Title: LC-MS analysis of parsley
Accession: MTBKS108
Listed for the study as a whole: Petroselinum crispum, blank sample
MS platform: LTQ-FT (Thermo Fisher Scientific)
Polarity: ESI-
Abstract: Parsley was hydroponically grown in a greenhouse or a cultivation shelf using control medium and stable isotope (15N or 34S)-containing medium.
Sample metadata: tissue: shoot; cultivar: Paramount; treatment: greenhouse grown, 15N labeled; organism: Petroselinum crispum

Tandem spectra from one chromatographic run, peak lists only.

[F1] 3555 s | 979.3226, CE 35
[527.2083:0.182]
[545.1237:0.425]
[609.6916:0.507]
[622.3150:0.244]
[709.3041:0.208]
[815.3233:0.321]
[835.2916:0.201]
[837.3699:0.209]
[846.9050:0.270]
[900.9716:0.259]
[929.0809:0.184]
[934.6779:0.294]
[951.2267:1.000]
[961.2576:0.541]

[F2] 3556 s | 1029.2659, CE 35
[942.9215:0.053]
[985.0898:1.000]

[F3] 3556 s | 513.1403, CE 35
[163.0759:0.434]
[211.1250:0.056]
[325.0966:0.050]
[349.1879:1.000]
[367.1167:0.147]
[409.2664:0.104]
[469.1910:0.404]

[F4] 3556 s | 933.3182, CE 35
[397.1437:0.051]
[415.2578:0.065]
[416.2690:0.046]
[624.2994:0.047]
[740.2864:0.070]
[757.4341:0.389]
[758.2759:1.000]
[772.3121:0.043]
[799.3030:0.171]
[800.2535:0.538]
[890.3502:0.141]

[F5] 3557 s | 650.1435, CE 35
[279.1888:0.070]
[379.0920:0.076]
[563.3439:0.081]
[568.7248:0.075]
[587.2556:0.096]
[588.2513:0.072]
[604.8698:0.205]
[606.2740:1.000]
[607.7587:0.085]
[614.2856:0.110]
[618.0400:0.129]
[620.2645:0.078]
[631.3297:0.110]
[632.0730:0.428]

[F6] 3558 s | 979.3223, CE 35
[433.2637:0.345]
[446.6750:0.309]
[527.2062:0.367]
[544.9197:0.743]
[587.3299:0.344]
[709.6047:0.542]
[739.3452:0.345]
[748.9986:0.395]
[902.0250:0.286]
[905.1489:0.368]
[931.1691:0.705]
[935.5129:0.356]
[947.2325:0.380]
[961.1693:1.000]

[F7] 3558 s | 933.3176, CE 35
[397.2008:0.046]
[398.1255:0.040]
[415.2065:0.044]
[624.2032:0.048]
[740.3492:0.092]
[757.4069:0.461]
[758.2814:1.000]
[772.3422:0.051]
[799.1020:0.176]
[800.1434:0.560]
[810.3210:0.044]
[890.2402:0.128]

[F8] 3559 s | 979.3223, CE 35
[546.3248:0.155]
[608.2577:0.209]
[629.2219:0.140]
[638.0347:0.581]
[641.1325:0.366]
[657.3643:0.140]
[763.5165:0.186]
[804.1681:0.410]
[913.2517:1.000]
[919.6058:0.307]
[935.2188:0.178]
[936.2581:0.378]
[937.0724:0.201]
[944.0992:0.263]

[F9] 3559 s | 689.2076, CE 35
[545.3223:0.138]
[587.1442:0.944]
[629.2106:0.119]
[647.1839:1.000]

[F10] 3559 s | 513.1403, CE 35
[163.0792:0.446]
[211.1761:0.080]
[325.0704:0.041]
[349.1584:1.000]
[367.1802:0.102]
[409.2785:0.068]
[469.2277:0.469]

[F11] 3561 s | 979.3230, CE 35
[379.2957:0.191]
[433.1777:0.743]
[545.2842:1.000]
[562.9143:0.296]
[587.1296:0.717]
[605.1405:0.528]
[750.7902:0.181]
[815.3921:0.317]
[817.1924:0.208]
[835.2806:0.242]
[875.4743:0.276]
[931.1911:0.216]
[935.3049:0.644]
[947.0389:0.582]

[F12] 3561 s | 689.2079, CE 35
[545.1554:0.146]
[587.1953:0.858]
[629.2934:0.112]
[647.1824:1.000]

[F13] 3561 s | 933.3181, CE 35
[416.3312:0.043]
[624.2086:0.044]
[740.3199:0.049]
[757.2344:0.240]
[758.2472:1.000]
[772.4780:0.043]
[799.2438:0.184]
[800.2685:0.485]
[890.4473:0.073]

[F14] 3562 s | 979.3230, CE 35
[299.0880:0.247]
[545.3729:0.503]
[546.0953:0.931]
[588.1476:0.461]
[605.0649:0.873]
[773.2363:0.311]
[843.0982:0.248]
[882.2026:0.230]
[906.5168:0.167]
[934.3422:0.200]
[936.6100:0.310]
[948.2682:0.185]
[962.0291:1.000]
[962.8934:0.203]

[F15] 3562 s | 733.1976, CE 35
[477.0349:0.187]
[576.1889:0.233]
[587.0273:0.336]
[605.1124:0.303]
[645.2817:0.232]
[647.1777:0.287]
[673.3001:0.390]
[686.6977:0.210]
[688.5203:0.295]
[689.2606:1.000]
[702.2297:0.185]
[714.6285:0.430]
[715.3196:0.530]
[724.2697:0.346]

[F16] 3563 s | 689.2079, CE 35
[545.2416:0.147]
[587.2242:0.761]
[629.3000:0.109]
[647.1547:1.000]

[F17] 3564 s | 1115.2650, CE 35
[1027.3903:0.139]
[1028.2229:1.000]
[1071.8568:0.225]

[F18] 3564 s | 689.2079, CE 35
[545.2188:0.112]
[546.2163:0.060]
[587.1982:0.731]
[588.2432:0.299]
[629.1981:0.111]
[630.1304:0.062]
[647.2021:1.000]
[648.2073:0.427]

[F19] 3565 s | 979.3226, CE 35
[433.3142:0.898]
[546.0542:0.684]
[548.3256:0.532]
[564.1608:0.450]
[637.3586:0.332]
[704.4818:0.319]
[710.5309:0.295]
[737.3574:0.280]
[755.1509:0.766]
[816.5812:0.742]
[894.1098:1.000]
[952.4126:0.370]
[961.3696:0.333]
[962.3474:0.699]

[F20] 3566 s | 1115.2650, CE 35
[1028.0464:1.000]
[1071.4575:0.062]
[1072.0746:0.212]

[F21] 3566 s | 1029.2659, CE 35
[985.3809:0.144]
[986.2239:1.000]

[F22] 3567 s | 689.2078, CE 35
[545.2161:0.132]
[546.2051:0.060]
[587.1809:0.713]
[588.1613:0.332]
[629.2128:0.119]
[630.2383:0.058]
[647.2288:1.000]
[648.1523:0.428]

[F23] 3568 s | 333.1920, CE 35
[96.9338:0.041]
[271.1765:0.264]
[277.2573:0.045]
[287.0285:0.071]
[289.1626:0.183]
[297.2455:0.118]
[300.1762:0.044]
[313.2375:0.047]
[315.2927:1.000]

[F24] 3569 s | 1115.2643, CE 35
[1027.2795:0.116]
[1028.0803:1.000]
[1071.7761:0.217]

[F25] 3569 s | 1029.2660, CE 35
[986.0602:1.000]

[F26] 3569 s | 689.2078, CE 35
[545.1760:0.107]
[546.3156:0.047]
[587.2099:0.715]
[588.2152:0.272]
[629.2467:0.097]
[630.1935:0.051]
[647.2192:1.000]
[648.2405:0.374]

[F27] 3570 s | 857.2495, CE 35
[813.2608:1.000]
[822.5478:0.054]

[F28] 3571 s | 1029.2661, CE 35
[985.5546:0.402]
[986.2410:1.000]

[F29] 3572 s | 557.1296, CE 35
[513.2072:1.000]
[514.2100:0.627]
[535.3146:0.134]

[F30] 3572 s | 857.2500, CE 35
[813.2828:1.000]

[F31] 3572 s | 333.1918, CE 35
[138.8850:0.070]
[235.0322:0.057]
[241.0479:0.047]
[255.1905:0.087]
[261.0623:0.065]
[273.2361:0.108]
[287.1175:0.057]
[289.1046:0.212]
[296.2923:0.048]
[299.3220:0.041]
[305.2288:0.058]
[315.1284:1.000]
[317.9532:0.059]

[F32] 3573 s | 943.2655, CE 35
[291.1058:0.054]
[307.2071:0.056]
[325.2588:0.146]
[327.2624:0.140]
[453.1501:0.079]
[471.1589:0.121]
[573.2333:0.047]
[617.0380:0.223]
[635.2074:0.111]
[779.0391:1.000]
[899.1193:0.080]
[925.2819:0.133]
[928.5427:0.046]

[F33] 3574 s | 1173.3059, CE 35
[1129.1166:1.000]

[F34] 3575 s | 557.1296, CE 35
[513.1843:1.000]
[514.1469:0.503]

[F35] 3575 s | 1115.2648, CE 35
[1027.2856:0.080]
[1029.0382:1.000]
[1072.6565:0.200]
[1073.3037:0.085]

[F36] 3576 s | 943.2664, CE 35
[291.2075:0.057]
[325.1594:0.117]
[327.1400:0.140]
[453.2530:0.071]
[471.1066:0.124]
[617.1643:0.177]
[635.0904:0.090]
[779.1873:1.000]
[899.2116:0.113]
[925.2278:0.138]

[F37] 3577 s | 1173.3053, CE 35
[1128.6069:0.104]
[1129.2749:1.000]

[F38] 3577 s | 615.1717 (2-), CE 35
[291.1724:0.086]
[307.1350:0.153]
[427.1593:0.296]
[451.2032:0.130]
[469.2242:0.760]
[471.1383:1.000]
[509.2169:0.098]
[513.1276:0.185]
[542.2374:0.147]
[543.1751:0.085]
[553.0794:0.129]
[571.3569:0.084]
[584.2482:0.084]
[761.1099:0.155]

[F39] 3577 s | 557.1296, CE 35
[513.1518:1.000]
[514.1500:0.390]
[535.4030:0.091]

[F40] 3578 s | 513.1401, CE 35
[163.0075:0.647]
[163.9773:0.241]
[211.1460:0.068]
[349.0902:0.933]
[350.1332:1.000]
[367.1411:0.476]
[368.2681:0.363]
[469.1826:0.134]
[470.1948:0.341]
[492.0898:0.044]

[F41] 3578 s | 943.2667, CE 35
[291.1167:0.063]
[325.1305:0.070]
[327.2348:0.082]
[453.2200:0.097]
[471.2285:0.115]
[617.1581:0.131]
[635.1696:0.120]
[779.1005:1.000]
[899.1299:0.069]
[925.1688:0.129]

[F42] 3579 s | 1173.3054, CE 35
[1129.1587:1.000]

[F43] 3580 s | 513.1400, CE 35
[163.0124:0.590]
[164.0631:0.115]
[349.1033:1.000]
[350.1695:0.582]
[367.1448:0.492]
[368.1957:0.320]
[469.0926:0.189]
[470.2618:0.213]

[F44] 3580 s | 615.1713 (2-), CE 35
[307.1111:0.104]
[325.1753:0.104]
[427.2892:0.291]
[451.1386:0.106]
[469.2408:0.692]
[471.1317:1.000]
[509.2990:0.100]
[513.1568:0.171]
[542.2238:0.127]
[543.3203:0.077]
[553.1295:0.104]
[564.1486:0.076]
[717.1608:0.130]
[761.1152:0.208]

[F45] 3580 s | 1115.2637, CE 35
[1027.2209:0.055]
[1029.0752:1.000]
[1072.9076:0.259]
[1098.9979:0.044]

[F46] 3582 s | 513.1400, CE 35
[163.0082:0.703]
[163.9907:0.225]
[349.1511:1.000]
[350.2390:0.893]
[367.1181:0.472]
[368.1288:0.519]
[469.2394:0.166]
[470.2793:0.346]

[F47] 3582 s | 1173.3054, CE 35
[1130.1497:1.000]

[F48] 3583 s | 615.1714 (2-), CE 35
[307.1788:0.161]
[325.1696:0.108]
[427.1820:0.378]
[451.2133:0.139]
[469.1415:0.888]
[471.0963:1.000]
[509.2559:0.113]
[513.2054:0.198]
[542.1412:0.177]
[543.2714:0.094]
[553.1453:0.151]
[584.0817:0.082]
[717.2598:0.103]
[761.1614:0.210]

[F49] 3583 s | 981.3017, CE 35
[434.3054:0.179]
[493.9689:0.090]
[545.3827:1.000]
[635.7023:0.122]
[655.4714:0.221]
[673.3414:0.717]
[679.1578:0.132]
[799.2122:0.236]
[807.3687:0.320]
[809.3955:0.237]
[817.5587:0.122]
[850.0374:0.418]
[893.5234:0.230]
[936.8171:0.105]

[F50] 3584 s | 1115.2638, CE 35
[1029.0553:1.000]
[1030.3135:0.051]
[1072.8477:0.112]

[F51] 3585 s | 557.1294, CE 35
[513.1309:1.000]

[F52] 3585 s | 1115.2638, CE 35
[1027.1912:1.000]
[1028.8669:0.060]
[1070.9277:0.193]

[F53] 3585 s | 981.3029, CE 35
[301.2305:0.455]
[327.0862:0.356]
[434.2788:0.522]
[509.4338:0.287]
[563.2438:0.403]
[665.3686:0.812]
[672.9717:0.973]
[702.4437:0.352]
[839.3716:0.385]
[843.5531:0.403]
[907.3037:0.420]
[937.3743:1.000]
[951.4857:0.489]
[963.3889:0.303]

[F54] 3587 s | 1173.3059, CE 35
[1130.1781:1.000]

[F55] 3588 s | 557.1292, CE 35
[513.0898:1.000]

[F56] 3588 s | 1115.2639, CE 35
[1027.1050:1.000]
[1028.9978:0.066]
[1070.3999:0.048]
[1071.0828:0.137]

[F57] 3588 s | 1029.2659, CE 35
[985.0796:1.000]

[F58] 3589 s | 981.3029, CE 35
[362.3941:0.271]
[365.3802:0.334]
[433.2217:0.351]
[544.9626:0.368]
[605.1755:0.450]
[672.9441:0.939]
[769.3059:0.547]
[782.9210:0.454]
[836.2328:0.532]
[846.2185:0.401]
[852.9408:0.515]
[882.3588:1.000]
[937.2699:0.682]
[951.2437:0.288]

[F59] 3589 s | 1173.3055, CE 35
[1130.1216:1.000]

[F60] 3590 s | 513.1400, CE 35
[163.0466:0.500]
[349.0959:1.000]
[367.1169:0.545]
[469.2422:0.263]

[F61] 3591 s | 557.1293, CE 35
[513.1333:1.000]

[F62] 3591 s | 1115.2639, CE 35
[1027.0551:1.000]
[1071.0632:0.138]

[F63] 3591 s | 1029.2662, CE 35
[985.1982:1.000]

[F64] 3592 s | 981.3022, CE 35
[446.1758:0.357]
[509.9043:0.179]
[635.8918:0.433]
[656.0488:0.160]
[673.2686:0.193]
[784.0531:0.263]
[802.2479:0.439]
[884.1868:0.833]
[896.6172:0.307]
[935.7942:0.404]
[938.4601:1.000]
[940.1364:0.520]
[945.7841:0.226]

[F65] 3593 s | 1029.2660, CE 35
[985.1409:1.000]

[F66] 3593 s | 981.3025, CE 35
[433.3087:0.306]
[587.2639:0.125]
[638.3983:0.195]
[674.1696:0.209]
[749.6097:0.335]
[780.1912:0.138]
[819.8546:1.000]
[896.2784:0.491]
[937.5074:0.167]
[964.4313:0.310]

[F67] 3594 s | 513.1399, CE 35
[163.0069:0.690]
[164.0740:0.337]
[164.9953:0.089]
[309.1483:0.093]
[349.1517:0.518]
[350.0784:0.891]
[351.1930:1.000]
[367.1539:0.209]
[368.2432:0.410]
[369.2864:0.479]
[469.5043:0.079]
[470.2894:0.183]
[471.2078:0.425]
[495.3226:0.061]

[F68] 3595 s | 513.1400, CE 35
[163.0052:0.455]
[349.1450:1.000]
[367.1207:0.564]
[469.2722:0.178]

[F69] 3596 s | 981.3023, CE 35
[384.2999:0.275]
[509.2416:0.583]
[605.2654:0.311]
[746.1473:0.118]
[779.6085:0.346]
[793.6305:0.239]
[812.3772:0.222]
[868.4385:0.507]
[904.5208:0.241]
[915.9376:1.000]
[921.5470:0.205]
[946.5132:0.329]
[962.2361:0.389]

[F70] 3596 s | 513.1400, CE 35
[163.0191:0.521]
[165.1394:0.091]
[309.1140:0.077]
[349.2075:0.423]
[350.1383:0.756]
[351.2313:1.000]
[367.2380:0.120]
[368.3320:0.374]
[369.2261:0.574]
[469.2538:0.109]
[470.4053:0.131]
[471.3500:0.364]
[492.8776:0.067]
[495.2773:0.077]

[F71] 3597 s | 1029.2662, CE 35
[987.0310:1.000]

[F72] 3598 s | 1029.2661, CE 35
[986.4756:0.282]
[987.2169:1.000]

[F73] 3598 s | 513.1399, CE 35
[162.9801:0.513]
[164.0788:0.289]
[164.9676:0.136]
[309.1707:0.107]
[349.2501:0.317]
[350.1407:0.681]
[351.1935:1.000]
[367.1171:0.135]
[368.1256:0.249]
[369.2225:0.667]
[411.1953:0.064]
[471.1974:0.567]
[492.8358:0.096]
[497.3425:0.124]

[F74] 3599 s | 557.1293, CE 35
[513.2753:0.157]
[514.1464:0.434]
[515.2037:1.000]

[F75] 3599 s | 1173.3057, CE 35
[1129.2566:0.042]
[1130.5253:0.107]
[1131.2092:1.000]

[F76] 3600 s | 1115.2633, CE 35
[1027.3589:0.246]
[1028.1660:1.000]
[1030.0284:0.041]
[1071.8248:0.303]

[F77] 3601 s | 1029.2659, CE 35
[986.6055:0.372]
[987.3292:1.000]

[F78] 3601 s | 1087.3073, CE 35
[327.1930:0.108]
[469.2502:0.195]
[617.0530:0.166]
[635.0930:0.083]
[717.2698:0.144]
[760.9572:0.109]
[779.1531:0.485]
[821.1398:0.053]
[905.4489:0.062]
[922.6527:0.055]
[923.2671:1.000]
[943.1433:0.333]
[1043.2067:0.078]
[1069.0588:0.199]

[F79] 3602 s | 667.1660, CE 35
[254.9450:0.474]
[283.1239:0.324]
[284.1364:0.618]
[285.1566:0.562]
[298.1244:0.721]
[299.1541:1.000]
[313.1226:0.104]
[337.9979:0.083]
[341.0889:0.087]
[353.2052:0.292]
[429.1826:0.090]
[623.2315:0.170]
[649.1638:0.137]
[652.2228:0.116]

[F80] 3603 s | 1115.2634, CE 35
[1027.1620:0.299]
[1028.1593:1.000]
[1029.8198:0.051]
[1070.9557:0.069]
[1072.0277:0.201]

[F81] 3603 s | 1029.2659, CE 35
[985.3877:0.123]
[986.1758:1.000]

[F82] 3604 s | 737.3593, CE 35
[269.1500:0.194]
[587.2457:0.434]
[588.1572:0.492]
[589.2551:0.419]
[648.9149:0.121]
[677.1055:0.169]
[678.4124:0.219]
[690.2287:0.273]
[691.2845:0.156]
[693.2538:1.000]
[694.7153:0.141]
[695.4445:0.126]
[705.3095:0.221]
[718.8663:0.272]

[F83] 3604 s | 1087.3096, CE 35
[327.2277:0.143]
[469.2138:0.382]
[617.1008:0.322]
[635.0394:0.072]
[659.0167:0.081]
[717.1676:0.264]
[761.1237:0.131]
[779.0083:0.235]
[923.1307:1.000]
[924.9967:0.108]
[943.2526:0.289]
[1025.2146:0.078]
[1043.1802:0.150]
[1069.1055:0.340]

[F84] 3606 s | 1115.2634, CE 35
[1027.2869:0.124]
[1028.1448:1.000]
[1070.9790:0.053]
[1072.0162:0.301]

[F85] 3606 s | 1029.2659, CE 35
[986.0173:1.000]

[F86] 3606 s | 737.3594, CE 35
[335.3119:0.110]
[401.2476:0.120]
[575.3748:0.148]
[587.4287:0.347]
[588.2179:0.469]
[589.3301:0.713]
[634.9726:0.115]
[647.2982:0.188]
[650.9800:0.144]
[677.3159:0.221]
[691.3109:0.192]
[693.0394:1.000]
[695.4285:0.389]
[715.2641:0.128]

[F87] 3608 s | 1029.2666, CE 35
[985.6250:0.361]
[986.2883:1.000]

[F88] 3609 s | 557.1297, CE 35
[513.1284:0.942]
[514.0915:1.000]
[535.5090:0.098]

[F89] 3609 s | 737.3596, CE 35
[545.4457:0.210]
[587.3509:0.287]
[588.4899:0.585]
[589.3869:1.000]
[649.2940:0.187]
[676.9282:0.800]
[677.6631:0.161]
[691.2510:0.156]
[692.2643:0.132]
[693.2151:0.773]
[695.0641:0.803]
[701.2974:0.192]
[707.4014:0.330]
[719.2949:0.511]

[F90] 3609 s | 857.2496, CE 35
[587.2175:0.073]
[812.6319:0.054]
[813.2424:1.000]

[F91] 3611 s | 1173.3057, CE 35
[1129.1294:1.000]
